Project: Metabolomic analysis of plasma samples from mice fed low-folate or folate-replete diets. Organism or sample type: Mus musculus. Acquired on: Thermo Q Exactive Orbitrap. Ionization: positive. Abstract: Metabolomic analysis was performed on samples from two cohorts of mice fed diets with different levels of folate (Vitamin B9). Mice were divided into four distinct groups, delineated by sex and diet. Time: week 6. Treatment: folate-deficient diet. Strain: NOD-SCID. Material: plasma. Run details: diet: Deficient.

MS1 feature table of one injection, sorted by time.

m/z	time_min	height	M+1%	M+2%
129.018	12.42	2.2e5	-	-
731.603	12.42	2.2e5	-	-
864.574	12.42	2.2e5	-	-
212.177	12.42	1.9e5	-	-
215.094	12.42	1.8e5	-	-
400.243	12.42	1.7e5	-	-
158.154	12.42	1.7e5	-	-
735.571	12.42	1.6e5	-	-
205.086	12.42	1.1e5	-	-
194.085	12.44	2.7e5	-	-
147.029	12.44	2.6e5	-	-
87.399	12.44	2.1e5	-	-
168.138	12.44	1.7e5	-	-
193.133	12.44	1.4e5	-	-
212.087	12.46	4.3e5	-	-
135.096	12.46	3.2e5	-	-
312.971	12.46	2.5e5	-	-
353.997	12.46	1.9e5	-	-
212.014	12.46	1.7e5	-	-
212.081	12.46	1.4e5	-	-
256.030	12.48	6.4e5	-	-
789.615	12.48	4.5e5	30	-
297.056	12.48	3.5e5	-	-
365.206	12.48	2.5e5	-	-
87.044	12.48	1.2e5	-	-
230.990	12.50	3.3e5	-	-
814.627	12.50	2.4e5	-	-
155.107	12.50	2.2e5	-	-
120.065	12.50	1.3e5	-	-
853.495	12.52	3.3e5	-	-
734.568	12.52	3.1e5	-	-
177.102	12.52	2.8e5	-	-
407.030	12.52	2.0e5	-	-
236.998	12.54	6.5e5	-	-
402.226	12.54	2.7e5	-	-
274.040	12.54	2.0e5	-	-
128.107	12.54	1.3e5	-	-
135.107	12.56	3.1e5	-	-
213.121	12.56	1.5e5	-	-
755.658	12.58	4.2e5	-	-
344.184	12.58	3.4e5	-	-
221.149	12.58	1.6e5	-	-
313.175	12.58	1.5e5	-	-
674.231	12.60	2.0e5	-	-
798.757	12.60	1.9e5	-	-
189.113	12.60	1.5e5	-	-
140.108	12.62	1.4e5	-	-
70.065	12.64	4.3e5	-	-
155.079	12.64	3.3e5	-	-
177.061	12.66	1.8e5	-	-
847.015	12.66	1.2e5	-	-
145.986	12.66	1.2e5	-	-
153.132	12.66	1.1e5	-	-
910.328	12.68	3.4e5	-	-
212.087	12.68	2.9e5	-	-
150.121	12.68	1.2e5	-	-
189.135	12.72	1.1e6	-	-
156.077	12.72	9.1e5	-	-
853.430	12.72	1.9e5	-	-
126.103	12.72	1.8e5	-	-
257.149	12.72	1.3e5	-	-
798.699	12.74	2.8e5	-	-
218.150	12.74	1.4e5	-	-
128.071	12.78	1.2e5	-	-
790.275	12.81	2.3e5	-	-
758.830	12.81	1.7e5	-	-
853.495	12.81	1.7e5	-	-
814.625	12.81	1.3e5	-	-
217.107	12.81	1.0e5	-	-
302.182	12.85	2.7e5	-	-
188.139	12.85	2.4e5	-	-
241.031	12.85	1.7e5	-	-
84.081	12.85	1.5e5	-	-
172.116	12.85	1.2e5	-	-
120.066	12.85	1.1e5	-	-
74.060	12.85	1.0e5	-	-
212.014	12.85	1.0e5	-	-
372.216	12.87	2.2e5	-	-
853.366	12.87	1.8e5	-	-
123.964	12.87	1.1e5	-	-
910.261	12.89	1.9e5	-	-
144.102	12.89	1.7e5	-	-
164.067	12.89	9.5e4	-	-
248.170	12.91	2.9e5	-	-
142.948	12.91	1.7e5	-	-
84.044	12.91	1.3e5	-	-
125.090	12.91	9.4e4	-	-
162.132	12.93	4.1e5	-	-
405.199	12.93	1.7e5	-	-
391.960	12.93	1.2e5	-	-
212.177	12.93	1.1e5	-	-
250.051	12.95	4.7e5	-	-
135.143	12.95	1.9e5	-	-
80.049	12.95	1.1e5	-	-
853.620	12.97	1.9e5	-	-
780.548	13.01	1.2e5	-	-
157.083	13.03	2.9e5	-	-
235.080	13.03	1.8e5	-	-
236.073	13.03	1.0e5	-	-
135.106	13.05	3.0e5	-	-
